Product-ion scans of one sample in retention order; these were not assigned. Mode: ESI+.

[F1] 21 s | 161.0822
161.0822 / 100, 120.0559 / 95, 93.0452 / 73, 68.0501 / 38, 121.0636 / 36, 96.0449 / 28, 95.0608 / 26, 119.0606 / 25, 134.0714 / 18, 79.0296 / 14, 92.0501 / 14, 108.0558 / 9, 67.0296 / 7, 54.0346 / 6, 107.0604 / 5, 69.0453 / 4, 110.0599 / 4, 111.0561 / 4

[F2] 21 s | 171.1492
89.0715 / 100, 171.1490 / 77, 72.0451 / 75, 83.0859 / 24, 51.9098 / 5

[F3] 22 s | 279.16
149.0233 / 100, 65.4082 / 25, 182.3314 / 5, 181.3257 / 5, 188.6538 / 5, 57.0706 / 5, 69.8616 / 4, 201.3327 / 4, 51.5033 / 4, 77.1215 / 4

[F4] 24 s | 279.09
149.0233 / 100, 279.0930 / 27, 65.0481 / 20, 65.0518 / 9, 71.0862 / 5, 247.0972 / 5, 109.1146 / 4, 85.9064 / 4

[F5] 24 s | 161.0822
161.0823 / 100, 120.0559 / 89, 93.0452 / 72, 121.0638 / 34, 68.0501 / 32, 96.0450 / 22, 95.0609 / 22, 134.0711 / 19, 54.0345 / 18, 119.0604 / 16, 79.0295 / 15, 69.0452 / 12, 108.0556 / 7, 92.0497 / 6, 111.0555 / 5, 67.0296 / 5, 107.0610 / 4, 52.0190 / 4

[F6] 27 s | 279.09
149.0233 / 100, 279.0941 / 31, 219.0576 / 6, 57.0704 / 4

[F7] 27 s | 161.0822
161.0824 / 100, 120.0558 / 71, 93.0452 / 66, 68.0501 / 34, 121.0640 / 25, 96.0450 / 20, 95.0607 / 18, 119.0607 / 18, 79.0298 / 17, 134.0713 / 16, 54.0345 / 13, 92.0500 / 12, 67.0296 / 9, 69.0454 / 5, 107.0607 / 4, 66.0345 / 3, 136.0507 / 3

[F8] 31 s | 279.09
149.0233 / 100, 71.0859 / 5, 129.8568 / 5, 173.2110 / 4

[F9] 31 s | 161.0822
161.0822 / 100, 120.0559 / 77, 93.0452 / 70, 68.0502 / 37, 96.0447 / 25, 121.0642 / 25, 119.0606 / 24, 134.0711 / 20, 95.0610 / 16, 79.0296 / 16, 54.0345 / 15, 111.0556 / 10, 92.0499 / 9, 107.0608 / 6, 108.0559 / 6, 67.0297 / 5, 119.0861 / 4, 69.0453 / 4, 136.0502 / 3, 94.0532 / 3

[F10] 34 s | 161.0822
161.0823 / 100, 120.0558 / 72, 93.0451 / 67, 68.0501 / 42, 121.0637 / 31, 96.0448 / 25, 134.0712 / 22, 119.0607 / 19, 95.0608 / 17, 79.0296 / 13, 54.0346 / 13, 92.0502 / 13, 111.0556 / 11, 69.0453 / 11, 67.0297 / 10, 107.0607 / 8, 108.0562 / 6, 110.0604 / 3

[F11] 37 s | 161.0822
161.0825 / 100, 120.0559 / 94, 93.0451 / 75, 68.0501 / 55, 121.0639 / 35, 134.0715 / 30, 95.0608 / 28, 96.0447 / 24, 119.0603 / 22, 79.0295 / 14, 92.0498 / 13, 67.0299 / 13, 108.0559 / 7, 111.0556 / 7, 54.0345 / 7, 69.0453 / 4

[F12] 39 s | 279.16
149.0235 / 100, 71.0864 / 6, 219.0599 / 5, 147.0679 / 5

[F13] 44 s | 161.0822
161.0822 / 100, 120.0558 / 88, 93.0452 / 68, 68.0501 / 35, 121.0639 / 30, 64.0969 / 27, 96.0449 / 26, 95.0609 / 25, 134.0714 / 22, 119.0606 / 22, 79.0297 / 15, 111.0555 / 12, 92.0498 / 12, 54.0345 / 11, 69.0452 / 9, 107.0608 / 5, 108.0558 / 5, 67.0298 / 4

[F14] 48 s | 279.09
149.0233 / 100, 279.0937 / 31, 219.0573 / 9, 154.0424 / 4, 104.1356 / 4, 218.0556 / 4

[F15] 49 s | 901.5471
545.2175 / 100, 573.2120 / 27, 499.2116 / 27, 517.2230 / 25, 529.2226 / 24, 546.2206 / 16, 605.2390 / 11, 555.2014 / 8, 518.2266 / 7, 535.2341 / 6, 69.0704 / 6, 527.2064 / 6, 563.2266 / 5, 501.2362 / 5, 473.1900 / 5, 561.2098 / 5, 574.2144 / 4, 530.2272 / 4, 562.2168 / 4

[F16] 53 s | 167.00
157.0109 / 100, 134.9197 / 69, 142.9669 / 60, 79.0217 / 43, 61.0113 / 28, 152.9302 / 20, 139.0003 / 16, 141.0161 / 16, 143.9671 / 15, 78.0139 / 15, 114.9863 / 14, 116.9093 / 13, 150.9509 / 11, 90.9480 / 9, 115.9642 / 9, 115.9842 / 9, 62.0191 / 9, 62.9905 / 9, 71.9299 / 8, 120.0809 / 7, 88.9530 / 6, 72.9376 / 6, 134.9559 / 5, 124.9897 / 5, 123.9917 / 5, 89.9405 / 4, 123.0055 / 4

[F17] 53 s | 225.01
62.0192 / 100, 165.0066 / 71, 137.0118 / 24, 61.0114 / 15, 71.9300 / 15, 146.9957 / 14, 90.9482 / 12, 55.9351 / 11, 118.9250 / 10, 134.9563 / 10, 183.0171 / 9, 150.9512 / 9, 155.0222 / 9, 72.9377 / 9, 64.0149 / 7, 178.9456 / 6, 166.0075 / 6, 105.9174 / 6, 63.0224 / 6, 196.9561 / 5, 136.9352 / 5, 155.9750 / 4

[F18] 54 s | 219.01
159.0065 / 100, 157.0110 / 61, 192.9622 / 51, 134.9561 / 42, 150.9511 / 26, 61.0113 / 25, 152.9666 / 18, 219.0103 / 13, 158.0137 / 10, 174.9514 / 8, 178.9457 / 8, 201.0000 / 6, 63.0070 / 6, 168.9618 / 5, 196.9564 / 5, 140.9962 / 4

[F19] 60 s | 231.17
114.0916 / 100, 131.1179 / 19, 213.1597 / 12, 85.9801 / 12, 214.1437 / 6, 55.0549 / 5

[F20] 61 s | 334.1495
137.0597 / 100, 85.0289 / 25, 97.0287 / 5

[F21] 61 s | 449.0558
234.9902 / 100, 226.9999 / 42, 294.9929 / 36, 192.9617 / 29, 137.0594 / 27, 208.9898 / 25, 150.9508 / 24, 158.9738 / 24, 204.9616 / 14, 305.0103 / 13, 216.9785 / 12, 218.9769 / 12, 286.9992 / 11, 198.9677 / 10, 371.0436 / 9, 254.9783 / 7, 263.0007 / 7, 251.0005 / 7, 269.0107 / 7, 178.9456 / 7, 186.9686 / 7, 436.9981 / 7, 61.0114 / 7, 320.9489 / 6, 148.9445 / 6, 60.9245 / 5

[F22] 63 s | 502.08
234.9895 / 100, 370.0344 / 52, 137.0597 / 52, 304.0023 / 43, 268.0028 / 37, 216.9792 / 35, 249.9923 / 29, 198.9688 / 27, 226.9999 / 24, 292.0028 / 22, 225.9914 / 21, 244.0029 / 19, 263.0000 / 19, 272.9838 / 18, 281.0105 / 17, 158.9737 / 16, 251.0003 / 15, 371.0408 / 14, 269.0100 / 13, 294.0178 / 13, 305.0094 / 13, 242.9959 / 12, 208.9899 / 12, 97.0289 / 11, 310.0129 / 11, 239.9716 / 11, 264.0067 / 11, 194.9745 / 10

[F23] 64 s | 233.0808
165.0546 / 100, 233.0807 / 47, 203.0702 / 42, 205.0859 / 32, 187.0751 / 27, 175.0753 / 20, 161.0595 / 19, 215.0698 / 16, 159.0802 / 16, 169.0645 / 15, 157.0647 / 12, 141.0697 / 12, 189.0545 / 11, 131.0855 / 9, 123.0441 / 9, 173.0596 / 9, 197.0595 / 8, 55.0185 / 8, 137.0595 / 8, 147.0440 / 7, 129.0700 / 7, 185.0593 / 6, 174.0672 / 6, 177.0905 / 6

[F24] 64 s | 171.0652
111.0443 / 100, 139.0389 / 36, 171.0651 / 19, 155.0339 / 7, 83.0496 / 6, 89.0714 / 5

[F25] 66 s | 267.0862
207.0651 / 100, 189.0546 / 39, 249.0754 / 39, 177.0545 / 35, 234.0524 / 28, 206.0571 / 24, 55.0186 / 23, 220.0731 / 22, 163.0388 / 20, 161.0594 / 19, 193.0494 / 18, 221.0806 / 17, 205.0498 / 16, 149.0596 / 14, 144.9473 / 12, 216.0416 / 12, 188.0465 / 12, 192.0416 / 11, 194.0566 / 9, 133.0649 / 9, 195.0651 / 9, 167.0705 / 8, 208.0688 / 8, 181.0863 / 7, 217.0497 / 7, 222.0524 / 7, 190.0604 / 6, 81.0340 / 6

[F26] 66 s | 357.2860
227.1753 / 100, 114.0916 / 93, 244.2019 / 54, 357.2857 / 45, 131.1180 / 31, 340.2591 / 30, 209.1648 / 22, 96.0812 / 16, 339.2754 / 11, 322.2486 / 10, 226.1913 / 8, 113.1076 / 6, 228.1788 / 5

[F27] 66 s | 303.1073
183.0654 / 100, 151.0390 / 60, 163.0389 / 30, 153.0545 / 30, 123.0444 / 22, 249.0759 / 17, 180.0418 / 17, 62.0191 / 16, 147.0440 / 15, 139.0387 / 13, 195.0650 / 13, 181.0491 / 12, 221.0803 / 11, 165.0544 / 10, 189.0536 / 9, 207.0647 / 6, 237.0758 / 6, 177.0544 / 5, 193.0502 / 5, 206.0569 / 4, 102.0919 / 4, 208.8841 / 4

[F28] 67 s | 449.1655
141.0547 / 100, 85.0289 / 92, 165.0546 / 74, 153.0546 / 73, 71.0498 / 70, 183.0652 / 66, 207.0652 / 57, 69.0341 / 36, 177.0546 / 24, 179.0700 / 20, 129.0546 / 16, 233.0811 / 16, 137.0597 / 10, 231.0658 / 9, 219.0654 / 9, 189.0543 / 8, 64.9779 / 8, 191.0707 / 7, 57.0341 / 7, 203.0710 / 6, 97.0287 / 6, 251.0912 / 6, 184.0690 / 5, 111.0441 / 5, 249.0756 / 5

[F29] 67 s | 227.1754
227.1754 / 100, 96.0812 / 26, 114.0916 / 17, 209.1649 / 11, 113.1077 / 5, 69.0705 / 4, 167.0041 / 3, 115.0755 / 2, 97.0650 / 1, 139.0090 / 1, 79.0548 / 1

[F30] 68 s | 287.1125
71.0498 / 100, 85.0289 / 88, 153.0547 / 79, 69.0341 / 77, 165.0548 / 62, 183.0653 / 46, 207.0652 / 29, 141.0546 / 26, 233.0808 / 26, 179.0702 / 26, 63.9667 / 22, 137.0600 / 17, 129.0548 / 11, 191.0697 / 11, 135.0440 / 10, 177.0553 / 10, 151.0754 / 9, 205.0861 / 9, 111.0443 / 9, 251.0913 / 8, 57.0342 / 8

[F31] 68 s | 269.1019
153.0546 / 100, 69.0341 / 43, 165.0547 / 23, 141.0546 / 12, 233.0806 / 10, 207.0647 / 9, 179.0705 / 7, 183.0653 / 7, 177.0552 / 6, 137.0599 / 6, 205.0860 / 4, 154.0581 / 4, 146.9459 / 4

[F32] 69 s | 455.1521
455.1522 / 100, 323.1102 / 15, 128.8271 / 1, 171.0218 / 1, 156.9953 / 1, 234.1990 / 1, 122.0754 / 1, 101.8738 / 1, 120.0965 / 1

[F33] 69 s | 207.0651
179.0703 / 100, 151.0754 / 69, 207.0653 / 30, 137.0598 / 29, 165.0549 / 23, 184.9692 / 20, 161.0597 / 19, 109.0288 / 10, 123.0443 / 9, 133.0649 / 7, 123.0805 / 6, 189.0544 / 6, 163.0388 / 6, 180.0737 / 5, 99.0444 / 5, 175.0754 / 4, 147.0439 / 4, 174.9854 / 4

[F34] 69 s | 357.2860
227.1751 / 100, 114.0915 / 85, 244.2016 / 51, 357.2859 / 43, 340.2593 / 32, 131.1179 / 30, 209.1647 / 25, 96.0811 / 15, 322.2497 / 13, 339.2740 / 12, 226.1910 / 6

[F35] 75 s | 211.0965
137.0597 / 100, 151.0388 / 11, 95.0496 / 11, 147.0439 / 10, 187.9164 / 7, 125.0235 / 7, 138.0633 / 6, 179.0699 / 5, 205.9258 / 5, 151.0752 / 5

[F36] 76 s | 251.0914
191.0702 / 100, 233.0807 / 45, 205.0857 / 31, 204.0776 / 29, 177.0907 / 22, 55.0186 / 16, 174.0673 / 14, 151.0751 / 14, 179.0698 / 11, 165.0906 / 9, 193.0850 / 9, 162.0674 / 9, 190.0623 / 9, 189.0550 / 8, 145.0642 / 8, 146.0722 / 4

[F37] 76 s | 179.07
134.9561 / 100, 150.9510 / 72, 151.0753 / 53, 179.0704 / 34, 152.9666 / 28, 61.0113 / 19, 79.0217 / 15, 174.9849 / 13, 164.0468 / 11, 168.9615 / 11, 157.0108 / 11, 148.0516 / 7, 136.0517 / 7, 90.9480 / 6, 72.9377 / 5, 89.9403 / 4, 121.0648 / 4

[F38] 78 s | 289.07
123.0442 / 100, 163.0389 / 38, 139.0390 / 27, 245.0444 / 11, 205.0495 / 8, 151.0390 / 5, 187.0389 / 5

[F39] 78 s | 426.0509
246.9928 / 100, 343.9979 / 87, 237.9560 / 62, 163.0390 / 47, 223.9769 / 40, 259.0598 / 34, 229.0496 / 29, 314.9958 / 25, 289.0713 / 25, 241.9871 / 20, 247.0606 / 16, 139.0392 / 15, 271.0609 / 13, 316.0025 / 10, 241.0492 / 9, 243.0655 / 9, 344.9998 / 8, 161.0601 / 8, 265.0026 / 8, 334.0128 / 8, 301.9874 / 7, 247.9961 / 6

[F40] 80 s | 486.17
486.1664 / 100, 339.1063 / 25, 331.1001 / 14, 340.1079 / 7, 332.1051 / 5, 169.0465 / 4, 479.4176 / 4, 74.9434 / 4, 102.0919 / 4, 321.1608 / 3, 67.9586 / 3, 56.0221 / 3, 246.7303 / 3, 167.1958 / 3

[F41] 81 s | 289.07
123.0443 / 100, 163.0390 / 40, 139.0390 / 26, 102.0919 / 10, 205.0496 / 8, 245.0439 / 7, 64.0271 / 6, 151.0392 / 5, 145.0284 / 5, 187.0390 / 4

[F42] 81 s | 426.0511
246.9926 / 100, 343.9977 / 93, 237.9562 / 59, 223.9762 / 48, 314.9948 / 23, 241.9879 / 19, 65.8843 / 12, 194.9741 / 12, 316.0011 / 6, 265.0040 / 6, 67.0923 / 6

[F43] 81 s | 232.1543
114.0916 / 100, 214.1437 / 26, 132.1020 / 18, 55.0549 / 6, 101.0601 / 5, 96.0813 / 5

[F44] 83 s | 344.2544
114.0915 / 100, 227.1752 / 33, 131.1178 / 18, 326.2433 / 13, 244.2018 / 12, 228.1591 / 12, 327.2264 / 10, 96.0811 / 5

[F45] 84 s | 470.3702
114.0915 / 100, 227.1752 / 84, 357.2857 / 44, 209.1648 / 44, 244.2018 / 41, 340.2588 / 39, 470.3697 / 39, 322.2486 / 30, 453.3435 / 23, 96.0812 / 21, 452.3591 / 20, 131.1180 / 19, 226.1913 / 19, 339.2748 / 11, 228.1594 / 11, 113.1076 / 7, 228.1791 / 5, 358.2890 / 5, 341.2679 / 4, 435.3332 / 4

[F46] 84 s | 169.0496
141.0546 / 100, 169.0495 / 60, 109.0287 / 29, 126.0311 / 17, 151.0391 / 12, 134.9198 / 11, 155.0340 / 7, 81.0340 / 7, 124.1121 / 7, 61.0113 / 6, 154.0261 / 4, 127.0394 / 4, 123.0441 / 4, 79.0217 / 4

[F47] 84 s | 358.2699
114.0915 / 100, 228.1592 / 76, 245.1857 / 39, 227.1751 / 36, 358.2694 / 24, 341.2425 / 22, 340.2592 / 16, 209.1645 / 15, 96.0812 / 14, 132.1019 / 14, 322.2478 / 5

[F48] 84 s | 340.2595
209.1648 / 100, 114.0915 / 89, 96.0811 / 82, 340.2592 / 66, 227.1752 / 51, 113.1076 / 35, 322.2485 / 30, 69.0704 / 16, 226.1912 / 12, 228.1594 / 9, 210.1682 / 6, 115.0758 / 4

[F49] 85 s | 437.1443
139.0390 / 100, 85.0289 / 74, 123.0442 / 72, 71.0497 / 61, 163.0390 / 27, 147.0439 / 22, 165.0547 / 19, 181.0495 / 18, 205.0495 / 17, 231.0654 / 12, 151.0392 / 8, 249.0754 / 8, 129.0548 / 7, 57.0342 / 6, 189.0546 / 6, 207.0655 / 5, 69.0340 / 4

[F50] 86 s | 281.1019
81.0340 / 100, 221.0806 / 61, 204.0780 / 38, 191.0701 / 29, 220.0730 / 27, 263.0911 / 27, 234.0885 / 22, 192.0779 / 21, 235.0964 / 20, 219.0651 / 18, 181.0857 / 18, 206.0573 / 16, 176.0830 / 13, 205.0495 / 13, 55.0186 / 13, 178.0625 / 13, 195.1017 / 12, 223.0962 / 9, 250.0834 / 9, 233.0441 / 9, 207.1012 / 9, 248.0677 / 9, 166.0623 / 8, 209.0806 / 8, 197.0805 / 8, 208.0730 / 8, 203.0704 / 6, 236.0673 / 6

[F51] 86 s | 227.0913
167.0703 / 100, 178.0624 / 81, 209.0807 / 30, 166.0624 / 25, 139.0753 / 23, 181.0859 / 22, 195.0651 / 17, 137.0599 / 10, 152.0467 / 9, 183.0652 / 9, 135.0441 / 8, 109.0651 / 8, 163.0389 / 8, 196.0726 / 8, 155.0704 / 7, 179.0672 / 6, 227.0909 / 6, 168.0733 / 5, 114.0916 / 5, 151.0756 / 5

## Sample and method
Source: Euphorbiaceae
Mass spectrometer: Q-Exactive Plus
Preparation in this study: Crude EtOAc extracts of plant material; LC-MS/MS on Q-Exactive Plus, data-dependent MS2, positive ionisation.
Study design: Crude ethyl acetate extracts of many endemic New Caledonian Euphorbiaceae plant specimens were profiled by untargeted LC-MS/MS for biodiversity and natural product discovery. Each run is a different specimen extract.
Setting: New Caledonia
Method: Q-Exactive Plus, ddMS2, positive mode
Material: plant crude extract
Extract: ethyl acetate
Dataset: New Caledonian Euphorbiaceae part2
